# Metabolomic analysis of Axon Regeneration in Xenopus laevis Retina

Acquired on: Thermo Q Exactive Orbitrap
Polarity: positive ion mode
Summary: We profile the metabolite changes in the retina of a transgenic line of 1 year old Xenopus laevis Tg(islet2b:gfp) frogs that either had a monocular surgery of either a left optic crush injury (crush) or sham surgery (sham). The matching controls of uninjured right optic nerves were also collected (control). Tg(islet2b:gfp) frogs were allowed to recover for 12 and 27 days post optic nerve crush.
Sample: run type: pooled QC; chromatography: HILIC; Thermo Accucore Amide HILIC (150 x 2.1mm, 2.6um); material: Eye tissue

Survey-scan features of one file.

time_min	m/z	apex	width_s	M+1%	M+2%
5.10	91.113	2.0e5	6	-	-
5.10	96.922	1.5e5	6	-	-
5.10	90.092	1.4e5	8	-	-
5.10	130.159	1.2e5	9	-	-
5.10	122.924	1.2e5	6	-	-
5.10	233.077	1.1e5	9	-	-
5.10	114.127	9.7e4	9	-	-
5.10	114.110	7.6e4	3	-	-
5.10	98.919	5.4e4	5	-	-
5.10	88.112	5.1e4	7	-	-
5.10	190.911	5.1e4	9	-	-
5.10	258.898	4.4e4	10	-	-
5.10	271.129	4.2e4	10	-	-
5.10	289.140	4.1e4	9	-	-
5.10	135.091	4.1e4	7	-	-
5.10	176.065	4.0e4	5	-	-
5.10	300.325	3.5e4	9	-	-
5.10	318.290	3.3e4	6	-	-
5.10	204.927	3.1e4	6	-	-
5.11	100.087	2.9e4	6	-	-
5.12	105.104	1.7e5	6	-	-
5.12	97.076	1.5e5	4	-	-
5.12	86.097	9.7e4	7	-	-
5.14	81.988	1.5e5	6	-	-
5.14	82.053	1.4e5	7	-	-
5.16	118.122	3.7e5	6	-	-
5.16	146.980	2.2e5	2	-	-
5.16	158.963	2.1e5	3	-	-
5.16	182.085	2.0e5	3	-	-
5.16	104.992	1.7e5	3	-	-
5.16	174.937	1.2e5	16	-	-
5.16	188.953	7.3e4	8	-	-
5.16	150.058	5.1e4	9	-	-
5.16	144.101	4.3e4	6	-	-
5.16	176.065	3.4e4	4	-	-
5.16	182.081	3.1e4	3	-	-
5.19	226.950	2.0e5	5	-	-
5.21	86.097	8.5e4	6	-	-
5.21	85.076	3.4e4	6	-	-
5.23	232.115	3.6e5	7	-	-
5.23	203.222	3.6e5	5	11	-
5.23	210.133	3.4e5	13	-	-
5.23	81.045	2.1e5	5	-	-
5.23	273.166	2.1e5	5	12	-
5.23	242.924	2.0e5	9	3	8
5.23	217.104	1.9e5	10	7	-
5.23	255.155	1.5e5	5	14	-
5.23	256.299	1.3e5	5	21	-
5.23	332.330	1.1e5	5	23	-
5.23	196.205	1.1e5	5	-	-
5.23	304.298	9.3e4	5	18	-
5.23	216.922	9.2e4	6	-	-
5.23	256.940	7.9e4	10	-	-
5.23	298.309	7.5e4	5	23	-
5.23	196.144	6.8e4	5	-	-
5.23	261.130	6.0e4	5	-	-
5.23	232.896	5.7e4	16	-	-
5.23	164.128	4.8e4	5	-	-
5.23	318.291	4.2e4	5	-	-
5.23	134.117	3.8e4	6	-	-
5.23	300.325	3.7e4	6	-	-
5.23	135.091	3.6e4	6	-	-
5.23	143.117	3.3e4	6	-	-
5.23	219.123	3.0e4	6	-	-
5.23	176.164	2.9e4	5	-	-
5.25	111.092	1.5e5	6	-	-
5.25	105.104	1.5e5	5	-	-
5.25	80.948	9.0e4	6	-	-
5.25	313.197	8.6e4	6	17	-
5.25	310.911	3.8e4	6	-	-
5.25	324.927	3.5e4	10	-	-
5.27	172.979	2.9e5	6	-	-
5.27	169.985	1.6e5	5	-	-
5.27	118.086	1.4e5	5	5	-
5.27	97.076	1.3e5	7	-	-
5.27	215.125	1.2e5	6	10	-
5.27	126.022	7.1e4	6	-	-
5.27	143.048	5.9e4	5	-	-
5.27	88.112	5.4e4	7	-	-
5.27	122.081	4.9e4	5	-	-
5.27	173.078	3.9e4	6	-	-
5.28	146.018	9.6e4	14	-	-
5.30	79.990	1.9e5	4	-	-
5.32	104.095	4.0e4	3	-	-
5.34	158.964	4.3e5	4	2	-
5.34	172.979	2.6e5	4	4	-
5.34	240.966	2.2e5	5	5	-
5.34	169.985	1.6e5	4	-	-
5.34	106.086	1.4e5	4	-	-
5.34	135.002	1.2e5	4	-	-
5.34	111.092	9.2e4	3	-	-
5.34	148.003	8.7e4	4	-	-
5.34	308.953	8.7e4	5	5	-
5.34	256.299	7.7e4	3	-	-
5.34	106.951	7.5e4	4	-	-
5.34	294.938	6.9e4	5	-	-
5.34	116.070	6.1e4	4	-	-
5.34	102.091	5.3e4	4	-	-
5.34	97.076	5.3e4	3	-	-
5.34	237.972	5.2e4	4	-	-
5.34	88.076	4.9e4	4	-	-
5.34	80.948	4.7e4	3	-	-
5.34	376.940	4.4e4	5	-	-
5.34	298.309	4.2e4	4	-	-
5.34	185.959	4.2e4	11	-	-
5.34	186.995	3.8e4	11	-	-
5.34	90.092	3.7e4	4	-	-
5.34	254.982	3.6e4	5	-	-
5.34	305.959	3.5e4	5	-	-
5.35	322.969	4.2e4	5	-	-
5.36	132.003	3.4e5	14	-	-
5.36	199.990	5.8e4	8	-	-
5.36	211.012	5.6e4	11	-	-
5.36	81.988	5.5e4	5	-	-
5.36	176.029	3.4e4	9	-	-
5.37	113.107	1.1e5	9	-	-
5.37	216.922	3.6e4	10	-	-
5.41	105.110	2.7e5	6	-	-
5.44	105.110	2.6e5	2	9	-
5.44	83.061	8.4e4	6	-	-
5.45	90.977	1.2e5	6	-	-
5.45	166.107	9.8e4	7	-	-
5.47	76.076	3.3e4	5	-	-
5.49	104.109	4.5e4	6	-	-
5.54	74.097	2.9e5	3	-	-
5.54	79.990	1.4e5	8	-	-
5.54	83.061	4.0e4	2	-	-
5.60	74.097	9.8e4	5	-	-
5.61	158.964	3.3e4	5	-	-
5.69	105.042	2.7e5	9	-	-
5.69	226.951	5.2e4	3	-	-
5.73	79.990	4.7e4	4	-	-
5.79	79.990	1.6e5	3	-	-
5.79	83.061	8.7e4	3	-	-
5.79	105.110	5.9e4	6	5	-
5.79	106.046	4.8e4	3	-	-
5.79	86.097	4.5e4	3	-	-
5.79	102.091	4.0e4	3	-	-
5.80	284.330	1.2e5	7	19	-
5.86	74.097	7.6e4	5	-	-
5.91	83.061	5.6e4	3	-	-
5.92	284.330	1.6e5	5	19	-
5.92	154.058	5.5e4	3	-	-
5.93	105.042	1.9e5	3	15	-
5.93	232.115	8.0e4	5	9	2
5.97	74.097	7.3e4	7	-	-
6.00	154.058	6.1e4	3	4	-
6.01	284.330	2.3e5	3	20	-
6.01	132.076	7.6e4	4	4	-
6.01	226.951	4.3e4	3	-	-
6.04	79.990	5.4e4	2	-	-
6.04	105.110	4.4e4	3	-	-
6.04	86.097	3.4e4	2	-	-
6.04	83.061	3.0e4	3	-	-
6.04	102.091	3.0e4	3	-	-
6.07	104.107	2.1e5	3	-	-
6.07	105.042	2.1e5	8	-	-
6.13	104.107	2.9e5	6	-	-
6.13	284.330	2.8e5	2	20	2
6.13	232.115	8.2e4	3	10	-
6.13	154.058	7.1e4	2	-	-
6.13	226.951	4.1e4	2	-	-
6.19	105.042	3.9e5	3	6	-
6.20	79.990	7.8e4	3	-	-
6.20	102.092	5.8e4	3	-	-
6.20	86.097	5.5e4	3	-	-
6.20	83.061	5.1e4	3	-	-
6.20	113.107	3.7e4	7	10	-
6.23	104.107	2.7e5	3	1	1
6.26	74.097	1.5e5	3	-	-
6.26	79.990	6.2e4	3	-	-
6.26	105.110	5.8e4	3	-	-
6.26	83.061	4.7e4	3	-	-
6.26	86.097	3.7e4	3	-	-
6.31	102.128	3.1e4	5	-	-
6.33	79.990	7.2e4	4	-	-
6.33	102.091	5.9e4	4	4	3
6.33	83.061	5.1e4	4	5	-
6.33	86.097	4.5e4	4	-	-
6.40	284.330	3.0e5	3	21	-
6.40	113.107	4.0e4	3	-	-
6.45	105.042	3.5e5	5	4	-
6.45	232.115	6.7e4	5	8	-
6.45	79.990	3.3e4	2	-	-
6.46	284.330	2.3e5	3	19	2
6.46	113.107	5.6e4	3	6	-
6.46	102.091	3.9e4	4	-	-
6.49	104.107	1.2e5	4	-	-
6.53	104.107	2.7e5	4	-	-
6.53	105.042	2.2e5	2	-	-
6.57	273.166	4.6e4	3	11	-
6.57	256.299	4.3e4	2	21	-
6.57	304.299	3.9e4	2	22	-
6.57	217.104	3.7e4	3	9	-
6.57	298.309	3.6e4	2	23	-
6.57	332.330	3.6e4	2	23	-
6.57	226.951	3.1e4	3	-	-
6.58	79.990	7.4e4	2	-	-
6.58	102.091	6.1e4	3	-	-
6.58	83.061	5.9e4	4	7	-
